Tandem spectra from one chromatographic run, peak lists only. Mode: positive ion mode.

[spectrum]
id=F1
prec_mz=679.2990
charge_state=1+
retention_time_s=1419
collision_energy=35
Mass	norm. int.
647.185	100
522.089	27
464.177	16
490.223	14
629.173	13
619.210	9
507.965	8
643.158	6
401.262	5
587.225	5
611.162	4
603.265	3
661.095	3

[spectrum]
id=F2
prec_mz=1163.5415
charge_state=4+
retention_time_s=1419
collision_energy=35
Mass	norm. int.
1476.385	100
1513.537	38
1135.394	31
1475.603	31
1131.020	21
1469.900	17
1438.072	13
1508.388	11
1514.573	11
1507.752	9
1419.184	9
1107.148	9
1432.654	7
1471.150	6

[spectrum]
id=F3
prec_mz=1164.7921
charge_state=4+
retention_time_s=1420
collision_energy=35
Mass	norm. int.
1476.842	100
1513.863	40
1131.451	19
1438.241	18
1135.592	17
1470.269	14
1514.768	14
1475.673	13
1507.941	12
1470.923	8
1103.273	7
1432.660	7
1458.186	7
1124.244	6

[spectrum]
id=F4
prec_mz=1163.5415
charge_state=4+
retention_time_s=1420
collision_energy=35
Mass	norm. int.
1475.522	100
1512.754	32
1469.508	18
1097.959	16
1437.396	13
1127.940	12
1134.779	11
1130.371	9
1131.235	9
1507.028	7
1454.761	7
1135.484	7
1429.908	7
1400.103	6

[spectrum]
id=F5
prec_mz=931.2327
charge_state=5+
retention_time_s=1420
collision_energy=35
Mass	norm. int.
1135.018	100
1130.760	42
1135.773	22
1107.441	20
1106.628	19
1102.479	16
1128.114	13
1123.253	12
1126.319	10
908.508	9
1437.609	8
1078.452	7
905.013	7
885.512	6

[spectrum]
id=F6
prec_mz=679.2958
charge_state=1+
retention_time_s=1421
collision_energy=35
Mass	norm. int.
647.171	100
522.164	31
464.236	17
629.200	14
490.168	12
508.111	9
619.243	8
643.156	8
401.093	6
611.253	5
587.092	5
603.196	4
661.085	3

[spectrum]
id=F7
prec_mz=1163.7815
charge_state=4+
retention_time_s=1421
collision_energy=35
Mass	norm. int.
1476.224	100
1513.720	47
1135.221	27
1513.031	24
1130.947	19
1507.738	15
1437.534	13
1469.878	12
1475.191	11
1128.556	11
1432.227	10
1419.801	10
1102.627	9
1438.222	9

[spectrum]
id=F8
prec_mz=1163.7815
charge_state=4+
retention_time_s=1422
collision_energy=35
Mass	norm. int.
1476.040	100
1135.077	46
1513.010	44
1475.290	42
1437.623	34
1130.548	32
1469.853	27
1107.205	17
1419.234	15
1456.588	14
1431.599	14
1123.904	12
1463.577	11
1507.011	10

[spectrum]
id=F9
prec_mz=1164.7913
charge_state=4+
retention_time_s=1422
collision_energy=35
Mass	norm. int.
1476.761	100
1513.947	53
1135.640	37
1438.316	20
1475.972	17
1131.214	16
1470.418	15
1419.670	12
1508.003	12
1103.134	10
1107.402	10
1128.761	7
1432.591	7
1124.715	7

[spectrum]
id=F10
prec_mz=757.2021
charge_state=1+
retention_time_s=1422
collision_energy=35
Mass	norm. int.
303.077	100
293.083	45
594.222	22
738.551	16
572.719	12
595.131	8
739.206	8
576.911	8
491.055	7
436.040	5
275.058	5
672.197	4
464.973	4
231.264	4

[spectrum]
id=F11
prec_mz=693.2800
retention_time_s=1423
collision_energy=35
Mass	norm. int.
661.182	100
536.128	37
504.172	16
633.195	15
478.209	13
643.189	12
601.131	9
522.209	6
657.285	6
625.253	5
675.236	4
617.169	2

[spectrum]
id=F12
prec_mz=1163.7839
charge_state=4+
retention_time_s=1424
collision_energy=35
Mass	norm. int.
1476.321	100
1513.386	66
1475.562	42
1135.448	38
1438.181	32
1470.389	21
1514.100	17
1130.603	15
1128.164	13
1507.045	12
1107.232	12
1419.309	11
1508.069	9
1469.652	9

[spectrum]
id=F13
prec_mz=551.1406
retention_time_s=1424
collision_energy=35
Mass	norm. int.
303.125	100
532.972	16
515.045	8
345.051	8
411.200	6
369.092	5
327.135	5
383.112	4
179.120	4
401.083	3
195.045	3

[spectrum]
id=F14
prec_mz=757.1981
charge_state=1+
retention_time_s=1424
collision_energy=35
Mass	norm. int.
303.193	100
594.214	52
293.084	51
432.344	16
738.974	13
498.330	9
666.898	8
553.284	8
411.297	8
275.083	7
464.751	7
470.243	7
431.247	7
708.793	6

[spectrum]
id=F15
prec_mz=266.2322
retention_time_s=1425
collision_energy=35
Mass	norm. int.
237.982	100
201.983	59
249.176	20
174.096	13
166.111	10
167.078	8
250.950	6
195.021	5
257.797	5
222.964	5
138.136	5
230.192	4
222.228	4
203.121	3

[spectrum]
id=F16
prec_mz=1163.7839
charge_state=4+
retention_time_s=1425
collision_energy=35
Mass	norm. int.
1475.374	100
1476.105	71
1512.860	63
1437.629	47
1469.535	38
1130.495	35
1135.038	24
1126.254	23
1419.273	21
1127.970	20
1507.152	19
1457.049	17
1513.513	16
1432.036	15

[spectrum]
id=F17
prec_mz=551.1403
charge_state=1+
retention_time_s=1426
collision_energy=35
Mass	norm. int.
303.145	100
533.066	16
345.083	9
514.994	8
411.105	6
327.096	5
383.061	4
179.128	4
369.155	4
195.155	3
401.035	2

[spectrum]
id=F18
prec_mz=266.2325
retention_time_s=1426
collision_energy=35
Mass	norm. int.
238.000	100
202.014	42
166.001	15
257.951	10
249.069	8
167.117	8
174.140	6
195.110	6
138.149	5
239.056	4
203.129	4
222.186	3
248.128	3
225.036	2

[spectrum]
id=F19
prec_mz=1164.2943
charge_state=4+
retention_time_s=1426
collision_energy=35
Mass	norm. int.
1476.412	100
1475.703	90
1513.126	59
1513.810	55
1135.339	44
1438.169	35
1130.933	32
1470.297	24
1106.991	20
1469.608	17
1419.565	15
1507.323	15
1124.085	14
1432.189	12

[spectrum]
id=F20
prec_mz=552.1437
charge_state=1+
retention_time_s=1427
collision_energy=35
Mass	norm. int.
303.126	100
304.104	78
534.056	22
516.028	14
533.086	13
345.118	7
346.235	7
412.191	7
324.159	6
328.132	6
179.031	5
515.015	5
369.160	4
327.147	4

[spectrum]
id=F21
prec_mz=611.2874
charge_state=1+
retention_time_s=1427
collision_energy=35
Mass	norm. int.
450.247	100
399.240	93
449.270	63
398.213	62
579.303	45
397.187	34
448.183	15
195.135	13
438.238	12
367.274	12
366.226	10
370.247	9
196.140	9
237.137	8

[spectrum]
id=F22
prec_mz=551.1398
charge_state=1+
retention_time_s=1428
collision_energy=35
Mass	norm. int.
303.116	100
533.129	17
345.204	10
515.043	9
411.143	5
327.122	5
179.126	5
383.113	4
369.144	4
400.991	3
195.082	3

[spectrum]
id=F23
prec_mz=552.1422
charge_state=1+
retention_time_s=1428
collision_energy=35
Mass	norm. int.
303.126	100
304.130	64
534.056	20
533.030	13
345.044	8
516.031	7
346.175	6
412.211	6
327.073	5
179.028	5
324.177	4
195.119	4
328.139	4
515.042	4

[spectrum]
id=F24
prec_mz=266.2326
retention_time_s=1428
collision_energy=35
Mass	norm. int.
238.018	100
202.093	62
249.216	21
166.070	13
167.084	11
174.061	8
257.974	7
248.099	6
203.174	4
251.119	4
257.126	3
238.969	3
175.015	2
195.021	2

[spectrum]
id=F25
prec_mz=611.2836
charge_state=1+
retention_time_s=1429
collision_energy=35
Mass	norm. int.
450.243	100
399.368	80
449.225	62
398.264	59
579.281	43
397.203	34
448.220	19
438.148	15
195.020	12
370.317	10
367.240	10
437.168	9
366.207	9
369.241	8

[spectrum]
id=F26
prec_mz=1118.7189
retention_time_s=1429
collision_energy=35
Mass	norm. int.
1100.611	100
899.680	81
998.479	64
726.115	57
988.832	43
956.263	26
781.490	21
814.633	21
873.504	18
762.707	17
875.582	14
1058.314	11

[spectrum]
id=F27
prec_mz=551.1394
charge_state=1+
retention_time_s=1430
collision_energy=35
Mass	norm. int.
303.056	100
533.022	16
345.183	9
515.070	8
411.182	7
369.128	5
327.147	5
383.165	4
179.076	4
401.041	3
195.115	3

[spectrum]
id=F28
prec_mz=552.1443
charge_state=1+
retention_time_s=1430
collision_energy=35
Mass	norm. int.
304.101	100
303.158	83
534.131	31
516.043	13
324.321	12
412.213	10
346.070	9
345.099	6
533.136	6
179.074	5
328.275	5
370.131	4
327.261	4
384.065	4

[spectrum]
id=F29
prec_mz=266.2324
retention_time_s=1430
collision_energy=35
Mass	norm. int.
237.986	100
202.071	60
249.268	23
166.121	10
174.020	8
239.064	6
167.064	5
229.870	5
195.042	5
203.036	4
251.020	4
223.121	3
225.021	3
138.112	3

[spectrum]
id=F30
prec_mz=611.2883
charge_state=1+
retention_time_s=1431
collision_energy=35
Mass	norm. int.
450.236	100
399.279	75
398.310	69
449.259	59
579.260	44
397.262	33
448.259	14
195.067	12
438.232	12
196.097	12
366.254	10
370.307	8
437.214	8
367.231	7

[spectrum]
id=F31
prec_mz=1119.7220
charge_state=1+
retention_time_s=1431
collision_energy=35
Mass	norm. int.
543.151	100
568.966	83
1011.970	63
812.178	60
912.545	45
1075.865	39
987.824	39
1052.698	38
1073.380	15

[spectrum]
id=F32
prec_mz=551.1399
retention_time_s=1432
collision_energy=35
Mass	norm. int.
303.081	100
533.091	18
345.071	10
514.971	8
411.198	5
327.085	5
383.168	4
369.143	4
195.039	3
401.010	3
179.132	3
365.031	2

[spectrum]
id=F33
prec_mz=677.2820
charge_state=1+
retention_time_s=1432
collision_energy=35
Mass	norm. int.
659.392	100
484.761	39
645.170	31
647.986	29
596.059	28
393.447	22
454.264	20
342.049	17
488.651	17
668.566	16
497.206	16
385.284	14
315.951	12
289.109	11

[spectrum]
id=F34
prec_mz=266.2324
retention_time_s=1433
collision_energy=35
Mass	norm. int.
237.980	100
202.013	64
249.180	27
222.238	10
173.972	10
258.293	9
166.963	9
166.084	7
239.018	7
196.879	5
194.948	5
251.023	4
202.997	4
223.246	3

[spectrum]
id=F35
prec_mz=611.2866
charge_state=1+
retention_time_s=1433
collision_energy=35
Mass	norm. int.
450.205	100
399.262	84
398.246	64
449.239	60
579.471	35
397.232	32
448.233	19
367.310	13
195.215	13
438.262	12
366.212	11
437.242	9
578.819	8
196.098	7

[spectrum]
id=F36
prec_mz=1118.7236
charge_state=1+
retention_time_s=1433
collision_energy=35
Mass	norm. int.
897.833	100
1100.278	85
956.211	50
796.399	38
966.142	23
902.361	21
1045.882	21
680.869	15
1097.865	10
795.180	10

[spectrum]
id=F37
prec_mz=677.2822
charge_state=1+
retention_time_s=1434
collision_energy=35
Mass	norm. int.
659.139	100
535.912	34
660.383	27
627.118	25
467.220	19
596.184	16
645.269	14
323.297	12
428.941	10
562.073	10
604.236	9
520.451	9
505.553	8
305.675	8

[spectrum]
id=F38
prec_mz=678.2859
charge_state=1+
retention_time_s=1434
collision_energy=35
Mass	norm. int.
660.204	100
654.658	62
646.078	57
556.492	51
474.335	38
549.323	37
604.415	30
634.490	26
601.077	25
340.745	24
617.244	23
583.401	21
642.599	18
460.092	18

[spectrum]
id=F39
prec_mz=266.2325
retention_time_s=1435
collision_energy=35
Mass	norm. int.
237.993	100
202.015	45
166.059	10
174.054	9
167.083	7
249.161	7
223.109	5
175.094	4
258.301	3
224.259	2

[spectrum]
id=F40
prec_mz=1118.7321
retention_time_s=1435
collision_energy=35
Mass	norm. int.
956.141	100
703.394	57
682.280	53
925.083	36
633.729	28

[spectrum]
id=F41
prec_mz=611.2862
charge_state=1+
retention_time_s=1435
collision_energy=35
Mass	norm. int.
450.254	100
399.226	90
449.252	61
398.221	57
579.323	42
397.227	32
448.275	20
438.239	14
195.074	12
437.117	11
367.290	10
366.325	9
578.689	8
196.103	8

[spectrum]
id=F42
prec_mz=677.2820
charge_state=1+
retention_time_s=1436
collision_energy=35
Mass	norm. int.
658.977	100
645.143	53
385.004	52
505.306	48
595.826	46
627.354	43
515.540	33
628.889	31
605.359	28
423.388	27
484.213	27
518.152	25
557.427	24
661.023	22

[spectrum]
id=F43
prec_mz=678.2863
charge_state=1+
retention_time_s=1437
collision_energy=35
Mass	norm. int.
660.123	100
596.789	47
661.389	46
628.314	31
305.064	30
648.933	27
458.829	22
235.050	20
488.981	18
544.891	18
654.836	18
662.290	16
495.254	15
515.257	14

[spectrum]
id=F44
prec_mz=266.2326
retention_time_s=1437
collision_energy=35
Mass	norm. int.
238.048	100
202.053	55
249.111	30
166.050	17
258.105	7
248.190	7
167.026	6
238.951	6
174.074	6
138.130	3
203.091	3
251.125	3
222.213	2

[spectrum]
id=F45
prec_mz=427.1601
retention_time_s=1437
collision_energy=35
Mass	norm. int.
409.166	100
265.332	68
337.078	29
400.128	26
409.897	21
292.311	19
380.945	18
386.326	18
307.090	18
347.193	18
318.886	17
367.398	16
396.217	15
233.156	15

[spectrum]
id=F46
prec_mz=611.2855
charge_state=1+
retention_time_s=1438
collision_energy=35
Mass	norm. int.
450.209	100
399.311	90
449.265	64
398.214	60
579.336	39
397.186	34
448.230	16
438.202	16
367.319	12
195.101	12
366.239	11
437.174	10
369.203	8
196.121	6

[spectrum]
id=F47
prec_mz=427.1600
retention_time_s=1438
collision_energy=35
Mass	norm. int.
265.198	100
409.186	58
336.855	27
419.087	25
255.072	19
396.206	18
382.765	17
185.235	16
222.156	13
344.785	12
420.512	10
333.396	9
341.160	9
263.306	8

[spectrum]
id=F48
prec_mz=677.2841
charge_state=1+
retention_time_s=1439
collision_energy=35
Mass	norm. int.
659.078	100
645.326	89
514.177	35
516.471	30
627.430	28
312.206	25
429.678	24
520.252	24
552.818	21
515.198	20
660.367	19
330.308	17
475.036	15
357.254	15

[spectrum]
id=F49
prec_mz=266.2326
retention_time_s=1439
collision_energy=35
Mass	norm. int.
237.948	100
202.079	54
249.135	42
166.188	12
173.959	6
245.774	5
238.891	5
119.104	4
167.154	4
222.239	3
258.240	3
195.055	3
203.088	3
224.112	3

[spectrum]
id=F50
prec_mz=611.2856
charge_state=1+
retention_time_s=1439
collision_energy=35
Mass	norm. int.
450.237	100
399.365	78
398.306	66
449.254	60
397.274	37
579.360	36
448.283	19
438.224	12
195.167	11
367.214	11
196.155	11
366.261	11
369.204	8
593.248	7

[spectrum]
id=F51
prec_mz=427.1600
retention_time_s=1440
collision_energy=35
Mass	norm. int.
265.189	100
409.342	68
418.851	53
337.022	38
307.074	30
380.960	25
396.370	23
368.834	21
410.379	21
177.114	20
277.108	17
217.006	16
248.233	14
191.099	12

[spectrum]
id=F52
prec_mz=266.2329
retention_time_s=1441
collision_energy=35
Mass	norm. int.
238.005	100
202.074	72
249.203	20
248.206	17
166.066	15
167.126	7
174.068	7
258.327	6
223.095	4
138.153	4
239.063	4
182.124	3
225.186	2
194.881	2

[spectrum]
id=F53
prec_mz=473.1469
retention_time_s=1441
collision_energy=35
Mass	norm. int.
463.759	100
447.771	86
455.180	85
356.017	59
432.142	54
392.097	45
430.948	39
146.960	38
413.242	37
298.197	37
308.753	34
427.802	32
273.302	27
323.173	22

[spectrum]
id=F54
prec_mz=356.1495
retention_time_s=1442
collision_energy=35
Mass	norm. int.
236.154	100
339.190	69
219.060	44
285.074	8
297.204	3
147.109	3

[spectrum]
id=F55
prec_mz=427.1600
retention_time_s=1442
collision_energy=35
Mass	norm. int.
408.898	100
265.152	45
318.937	33
385.672	19
384.197	18
336.928	18
306.965	15
335.221	14
380.812	10
203.211	10
349.783	10
392.112	9
251.101	7
357.237	7

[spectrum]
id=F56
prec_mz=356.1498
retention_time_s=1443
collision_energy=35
Mass	norm. int.
236.106	100
339.092	83
219.124	38
285.173	9
297.205	3
147.160	2
218.241	2

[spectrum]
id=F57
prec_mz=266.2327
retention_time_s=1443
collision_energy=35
Mass	norm. int.
237.887	100
202.059	65
165.977	9
173.984	7
248.179	5
167.087	5
249.110	4
257.930	4
194.950	4
220.998	3
250.935	3
174.918	2
220.124	2

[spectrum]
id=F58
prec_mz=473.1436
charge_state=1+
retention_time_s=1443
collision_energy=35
Mass	norm. int.
413.440	100
455.325	86
447.821	78
308.941	58
424.993	37
391.713	28
326.208	28
383.026	24
278.198	24
457.870	22
395.206	21
391.077	20
367.344	20
302.371	19

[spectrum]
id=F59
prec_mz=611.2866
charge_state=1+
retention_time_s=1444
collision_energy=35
Mass	norm. int.
450.209	100
399.239	82
398.251	62
449.180	57
579.409	35
397.203	26
448.181	14
438.166	11
366.207	9
195.104	9
437.295	9
367.347	9
196.191	8
436.186	7

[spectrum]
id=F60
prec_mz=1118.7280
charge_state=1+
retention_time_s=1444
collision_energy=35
Mass	norm. int.
1100.249	100
542.559	42
956.303	38
1073.623	36
408.697	28
891.370	25

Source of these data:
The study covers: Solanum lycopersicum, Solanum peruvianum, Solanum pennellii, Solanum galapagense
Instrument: LTQ-FT (Thermo Fisher Scientific)
Run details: tissue: fruit; cultivar: LA1408; organism: Solanum galapagense
Data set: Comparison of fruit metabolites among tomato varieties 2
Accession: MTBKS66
